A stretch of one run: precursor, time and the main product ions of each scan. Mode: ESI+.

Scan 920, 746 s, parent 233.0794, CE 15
mz <- c(174.127, 173.104, 148.023, 216.117, 149.089, 174.106, 105.070, 112.052, 161.105, 144.079, 163.097, 109.075, 122.087, 220.273, 151.033, 161.095, 171.101, 172.995, 174.122)
intensity <- c(100, 97, 90, 70, 65, 58, 53, 51, 51, 48, 46, 44, 39, 39, 36, 36, 36, 36, 31)

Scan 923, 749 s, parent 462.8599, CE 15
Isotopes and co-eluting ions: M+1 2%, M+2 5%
mz <- c(122.926, 158.063, 210.934, 186.917, 124.923, 312.979, 190.911, 174.897, 270.256, 297.972, 106.950, 310.061)
intensity <- c(100, 52, 52, 48, 38, 38, 34, 29, 28, 26, 24, 24)

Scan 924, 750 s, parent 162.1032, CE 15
mz <- c(145.075, 148.073, 150.117, 121.087, 120.082, 148.112, 124.051, 123.078, 148.101, 150.026)
intensity <- c(100, 88, 59, 56, 54, 49, 44, 41, 37, 34)

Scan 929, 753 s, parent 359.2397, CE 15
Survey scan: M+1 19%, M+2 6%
mz <- c(359.241, 186.121, 314.375, 182.060, 191.111, 222.891, 283.254, 304.198, 267.121)
intensity <- c(100, 7, 5, 5, 5, 5, 5, 4, 3)

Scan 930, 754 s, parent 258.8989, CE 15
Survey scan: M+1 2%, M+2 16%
mz <- c(148.090, 157.092, 191.127, 130.034, 144.095, 135.094, 158.104, 186.132, 162.148, 101.963, 189.139, 133.088, 134.099, 176.076, 214.137)
intensity <- c(100, 55, 54, 53, 41, 41, 39, 36, 34, 30, 29, 27, 27, 27, 27)

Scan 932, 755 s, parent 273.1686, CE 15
mz <- c(132.172, 128.107, 214.149, 171.069, 209.155, 185.083, 157.075, 180.079, 173.813, 192.841, 229.180, 219.837, 184.009, 181.091, 233.135, 245.042, 258.994, 269.823, 180.818, 162.103, 174.127, 269.906, 116.922, 169.090, 218.158, 101.041, 216.891, 155.927, 182.830, 256.088, 200.088, 160.931, 182.908, 112.109, 138.168, 125.888)
intensity <- c(100, 84, 84, 82, 80, 78, 74, 70, 64, 60, 60, 58, 56, 52, 52, 48, 48, 48, 48, 46, 46, 46, 44, 44, 42, 40, 40, 38, 38, 38, 38, 36, 36, 36, 35, 34)

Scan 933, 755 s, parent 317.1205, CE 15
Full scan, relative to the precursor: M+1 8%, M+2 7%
mz <- c(213.074, 317.121, 272.201, 278.990, 184.982, 237.140, 282.200, 295.717, 259.122, 271.113, 300.932, 214.838)
intensity <- c(100, 95, 94, 89, 80, 74, 63, 57, 57, 54, 49, 46)

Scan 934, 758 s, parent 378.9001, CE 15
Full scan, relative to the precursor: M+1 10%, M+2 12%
mz <- c(144.082, 226.915, 318.847, 174.128, 305.174)
intensity <- c(100, 57, 52, 37, 35)

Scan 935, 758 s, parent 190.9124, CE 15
mz <- c(117.057, 150.108, 111.093, 134.093, 107.062, 162.102, 135.092, 121.079, 142.932, 134.099, 148.026, 174.105)
intensity <- c(100, 95, 78, 74, 70, 70, 65, 48, 40, 38, 37, 37)

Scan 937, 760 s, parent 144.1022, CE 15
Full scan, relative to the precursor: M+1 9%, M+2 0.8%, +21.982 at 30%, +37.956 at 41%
mz <- c(112.061, 115.996, 121.928, 127.024, 105.028, 120.071, 130.052, 115.944, 144.100, 141.868, 127.140)
intensity <- c(100, 91, 84, 84, 81, 75, 62, 59, 59, 49, 44)

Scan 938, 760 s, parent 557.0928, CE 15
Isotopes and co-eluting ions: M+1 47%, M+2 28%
mz <- c(557.094, 533.796, 336.991, 369.928, 464.659, 404.373, 158.924, 398.327, 477.228, 528.922, 545.986, 505.027, 435.946, 440.524, 219.037, 294.334, 229.171, 505.459, 350.245, 404.685, 433.389, 344.422, 438.193, 466.669, 524.538, 328.706, 464.555, 406.768, 424.352, 434.113, 462.532, 280.296, 447.170, 477.961, 513.034, 524.683)
intensity <- c(100, 12, 10, 10, 9, 9, 8, 8, 8, 7, 7, 7, 6, 6, 6, 6, 6, 6, 6, 6, 6, 5, 5, 5, 5, 5, 5, 5, 5, 5, 5, 4, 4, 4, 4, 4)

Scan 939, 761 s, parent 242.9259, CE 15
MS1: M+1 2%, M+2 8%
mz <- c(147.093, 163.207, 150.048, 132.102, 228.102, 162.105, 192.237, 238.261, 141.104, 187.096, 144.059, 204.110, 217.173, 124.085, 206.833, 187.103, 146.098, 175.106, 141.077, 166.132)
intensity <- c(100, 81, 78, 76, 64, 64, 62, 62, 57, 57, 54, 54, 54, 53, 51, 49, 49, 46, 43, 43)

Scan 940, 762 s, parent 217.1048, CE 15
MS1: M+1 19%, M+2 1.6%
mz <- c(134.073, 107.060, 160.089, 142.066, 202.081, 160.109, 138.101, 172.088, 159.094, 217.106, 120.079, 133.063, 149.110, 192.149, 128.063, 135.068, 130.070)
intensity <- c(100, 95, 93, 71, 71, 68, 56, 56, 51, 49, 46, 46, 46, 46, 45, 44, 41)

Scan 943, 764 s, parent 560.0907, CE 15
mz <- c(560.090, 393.088, 462.842, 560.099, 554.192, 169.204, 258.902, 434.227, 520.281, 547.146, 447.338, 407.994, 516.053, 161.905, 277.924, 443.173, 306.036, 446.421, 543.307, 174.961, 307.288, 333.140, 371.758, 476.511, 274.876, 320.144, 174.936, 278.905, 487.694, 135.819, 421.453, 466.343, 519.555, 530.384, 543.968, 429.791)
intensity <- c(100, 63, 62, 54, 47, 46, 43, 42, 39, 39, 37, 35, 35, 33, 33, 33, 30, 30, 29, 27, 27, 27, 27, 27, 26, 26, 24, 23, 23, 22, 22, 22, 22, 22, 22, 20)

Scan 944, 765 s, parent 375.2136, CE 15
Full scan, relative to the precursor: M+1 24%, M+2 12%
mz <- c(346.176, 275.177, 209.125, 308.028, 344.115, 237.145)
intensity <- c(100, 96, 88, 77, 77, 69)

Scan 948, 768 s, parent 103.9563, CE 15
mz <- c(104.128)
intensity <- c(100)

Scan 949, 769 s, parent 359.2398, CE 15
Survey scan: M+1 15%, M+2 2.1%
mz <- c(359.239, 280.181, 119.082, 320.160, 297.301, 225.053, 277.167, 217.928, 326.963, 207.990, 221.908, 240.155, 344.164)
intensity <- c(100, 20, 14, 13, 13, 9, 9, 8, 8, 7, 7, 7, 7)

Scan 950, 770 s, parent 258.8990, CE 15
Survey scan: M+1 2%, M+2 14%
mz <- c(190.109, 119.060, 185.107, 132.082, 146.084, 133.045, 243.126, 200.122, 219.076, 203.092, 175.127, 180.078, 199.030, 139.058, 176.098, 135.094, 188.114, 248.778)
intensity <- c(100, 88, 71, 63, 53, 51, 51, 45, 45, 37, 35, 35, 33, 31, 31, 31, 27, 27)

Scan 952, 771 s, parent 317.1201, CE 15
mz <- c(269.240, 219.111, 258.264, 273.132, 287.965, 149.120, 278.806, 306.705, 294.829, 279.150, 283.948, 313.744, 101.044, 220.888, 161.836, 178.112, 303.055, 293.051, 299.169, 300.302, 262.082, 278.317, 169.996, 274.892, 108.938, 195.049, 265.899, 273.208, 275.887, 211.187, 312.181, 205.961, 228.922, 231.787, 235.740, 236.100)
intensity <- c(100, 92, 77, 77, 77, 74, 74, 72, 68, 62, 62, 62, 60, 60, 57, 57, 55, 51, 51, 51, 49, 49, 47, 47, 45, 45, 45, 45, 45, 43, 43, 40, 40, 40, 40, 40)

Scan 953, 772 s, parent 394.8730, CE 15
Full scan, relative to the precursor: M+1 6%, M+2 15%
mz <- c(128.952, 152.807, 367.037, 342.175, 386.782, 349.239, 301.286, 156.955, 169.046, 213.767, 325.804, 347.689, 196.060, 199.062, 369.014, 294.097, 355.804, 248.304, 367.751)
intensity <- c(100, 75, 72, 49, 49, 47, 43, 40, 40, 40, 38, 38, 36, 36, 34, 32, 32, 30, 30)

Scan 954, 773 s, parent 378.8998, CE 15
mz <- c(339.158, 313.959, 201.102, 142.121, 106.950, 194.999, 208.085)
intensity <- c(100, 84, 65, 64, 52, 48, 45)

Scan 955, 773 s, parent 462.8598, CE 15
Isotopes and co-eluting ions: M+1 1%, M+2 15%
mz <- c(251.039, 122.924, 247.015, 392.208, 191.030, 107.139, 431.741, 399.097, 406.243, 109.077, 174.937, 329.203)
intensity <- c(100, 95, 75, 67, 57, 57, 55, 52, 52, 43, 43, 40)

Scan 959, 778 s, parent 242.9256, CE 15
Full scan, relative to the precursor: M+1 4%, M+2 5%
mz <- c(162.107, 133.075, 160.088, 172.086, 201.009, 229.121, 108.091, 119.064, 181.111, 174.129, 149.082, 128.038)
intensity <- c(100, 91, 82, 76, 76, 68, 65, 65, 59, 56, 50, 41)

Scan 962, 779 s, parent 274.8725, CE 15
mz <- c(201.044, 114.849, 237.189, 173.053, 231.744, 158.830, 159.078, 228.806, 249.143, 180.081, 176.866, 212.030, 259.161, 128.011, 138.921, 123.900, 150.105, 170.962, 205.217, 133.074, 205.762, 213.804, 252.927, 258.136, 177.837, 182.857, 210.753, 221.977, 222.056, 235.154, 257.204, 161.873, 254.246)
intensity <- c(100, 70, 59, 54, 54, 46, 43, 41, 41, 41, 38, 36, 36, 34, 34, 34, 32, 32, 32, 29, 29, 29, 29, 29, 27, 27, 27, 27, 27, 27, 27, 25, 25)

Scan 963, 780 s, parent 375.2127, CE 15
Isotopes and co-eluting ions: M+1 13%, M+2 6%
mz <- c(155.112, 287.012, 189.995, 306.983, 220.892, 240.238, 302.189, 113.913, 169.092, 294.227, 210.116, 345.209, 302.900, 335.188, 227.210, 375.216)
intensity <- c(100, 95, 77, 67, 63, 63, 63, 56, 53, 53, 51, 42, 40, 40, 37, 33)

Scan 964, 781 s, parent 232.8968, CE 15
mz <- c(139.100, 206.081, 145.091, 137.080, 117.059, 130.064, 135.090, 148.113, 132.082, 177.139, 106.066, 133.076, 203.093)
intensity <- c(100, 88, 66, 61, 56, 54, 46, 46, 44, 41, 39, 34, 34)

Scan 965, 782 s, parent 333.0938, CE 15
mz <- c(250.097, 240.269, 159.120, 288.930, 176.108, 276.157, 204.081, 128.065, 212.236, 306.049, 302.737)
intensity <- c(100, 60, 52, 50, 48, 43, 38, 38, 36, 36, 33)

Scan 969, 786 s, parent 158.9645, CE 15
mz <- c(115.054, 131.072, 119.061, 123.078)
intensity <- c(100, 67, 33, 33)

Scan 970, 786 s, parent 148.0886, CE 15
mz <- c(148.090, 133.077, 108.082, 107.062)
intensity <- c(100, 58, 49, 42)

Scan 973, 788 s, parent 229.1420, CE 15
mz <- c(176.123, 148.087, 213.116, 149.084, 159.105, 105.069, 160.091, 191.078, 194.038, 227.113, 173.091, 158.099, 170.070, 146.069, 212.145, 142.089, 144.084, 158.069, 107.062, 170.085, 103.864, 187.124, 197.082, 189.111, 213.133, 214.051, 108.083)
intensity <- c(100, 59, 57, 52, 37, 33, 33, 31, 26, 25, 25, 24, 23, 23, 22, 20, 20, 20, 19, 18, 17, 17, 17, 16, 16, 16, 15)

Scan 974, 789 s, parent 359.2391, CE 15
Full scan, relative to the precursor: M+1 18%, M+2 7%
mz <- c(359.239, 131.086, 178.101, 315.141, 122.924, 279.098, 253.151, 191.084, 325.175, 268.306, 191.185, 302.144, 315.136)
intensity <- c(100, 9, 5, 5, 5, 4, 4, 3, 3, 3, 3, 3, 3)

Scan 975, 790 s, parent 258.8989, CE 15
mz <- c(133.078, 218.194, 177.102, 216.128, 137.106, 147.064, 171.090, 179.115, 216.969, 186.091, 161.107, 217.145, 211.259, 103.053, 123.984, 222.136)
intensity <- c(100, 90, 66, 49, 48, 46, 46, 46, 46, 44, 41, 39, 37, 34, 34, 34)

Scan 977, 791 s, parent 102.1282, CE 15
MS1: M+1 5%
mz <- c(102.128, 101.640, 102.092)
intensity <- c(100, 27, 23)

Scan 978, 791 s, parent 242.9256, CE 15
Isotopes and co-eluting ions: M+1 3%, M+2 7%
mz <- c(124.087, 148.087, 184.110, 162.153, 212.145, 135.092, 190.101, 228.120, 114.066, 191.132, 202.103, 117.071, 131.074, 170.096, 186.102, 200.120, 110.111, 158.100)
intensity <- c(100, 64, 21, 20, 18, 16, 16, 15, 14, 14, 14, 13, 13, 13, 11, 11, 10, 10)

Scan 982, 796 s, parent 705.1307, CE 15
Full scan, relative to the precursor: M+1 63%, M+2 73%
mz <- c(705.128, 180.948, 122.949, 500.859, 386.660, 506.007, 327.361, 199.004, 232.897, 406.212, 497.034, 380.774, 139.913, 551.767, 171.055, 257.932, 555.052, 695.309, 340.028, 611.606, 670.552, 114.895, 283.772, 506.870, 393.241, 584.473, 595.553, 640.234, 703.079, 165.947, 239.208, 414.151, 417.428, 494.064, 501.431, 633.732)
intensity <- c(100, 8, 8, 7, 7, 7, 6, 6, 6, 5, 5, 5, 5, 5, 5, 5, 5, 5, 5, 5, 5, 4, 4, 4, 4, 4, 4, 4, 4, 4, 4, 4, 4, 4, 4, 4)

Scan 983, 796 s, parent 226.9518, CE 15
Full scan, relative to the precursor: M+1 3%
mz <- c(148.086, 119.075, 189.113, 135.096, 156.082, 130.081, 198.094, 204.950, 119.071, 133.062, 172.091, 134.095, 149.084, 176.128, 189.028, 205.039, 169.090, 152.105, 171.068, 180.147)
intensity <- c(100, 48, 37, 30, 28, 26, 24, 23, 22, 17, 16, 15, 14, 14, 14, 14, 12, 11, 10, 10)

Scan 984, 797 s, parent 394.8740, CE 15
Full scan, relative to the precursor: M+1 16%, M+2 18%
mz <- c(108.140, 227.205, 190.095, 190.161, 211.013, 310.087, 353.103, 381.147, 202.861, 273.164)
intensity <- c(100, 6, 5, 5, 4, 4, 4, 4, 4, 3)

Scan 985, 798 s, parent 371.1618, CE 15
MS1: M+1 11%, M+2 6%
mz <- c(235.093, 298.804, 317.057, 333.150, 283.267, 342.093, 310.840, 324.991, 313.122, 283.034, 232.199, 329.204, 371.158, 203.908)
intensity <- c(100, 78, 73, 73, 44, 36, 30, 30, 29, 25, 24, 24, 24, 22)

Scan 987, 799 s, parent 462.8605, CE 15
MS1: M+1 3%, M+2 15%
mz <- c(122.926, 106.950, 334.238, 455.893, 448.013, 385.292, 254.222, 101.931, 108.023, 406.978, 384.316, 168.040, 259.918, 268.780, 252.005, 382.026, 174.938, 207.821, 295.131, 148.138, 219.195, 296.761, 340.325, 367.287, 424.950, 299.186, 333.026, 399.385, 235.918, 282.061, 401.134, 214.144, 257.743, 330.406, 349.196, 386.881)
intensity <- c(100, 85, 66, 65, 61, 55, 51, 50, 49, 46, 40, 39, 38, 37, 36, 36, 35, 35, 34, 33, 33, 33, 32, 32, 32, 31, 31, 31, 30, 30, 30, 30, 30, 30, 30, 30)

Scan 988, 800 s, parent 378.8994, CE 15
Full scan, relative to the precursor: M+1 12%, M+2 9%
mz <- c(324.986, 341.846, 339.165, 339.155, 264.150, 239.091, 188.229, 229.160, 265.203, 228.985, 276.309, 106.951, 349.826, 174.101, 258.133, 292.198)
intensity <- c(100, 98, 93, 84, 74, 61, 54, 46, 46, 43, 43, 43, 41, 39, 37, 33)

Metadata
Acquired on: Waters SYNAPT G2-S
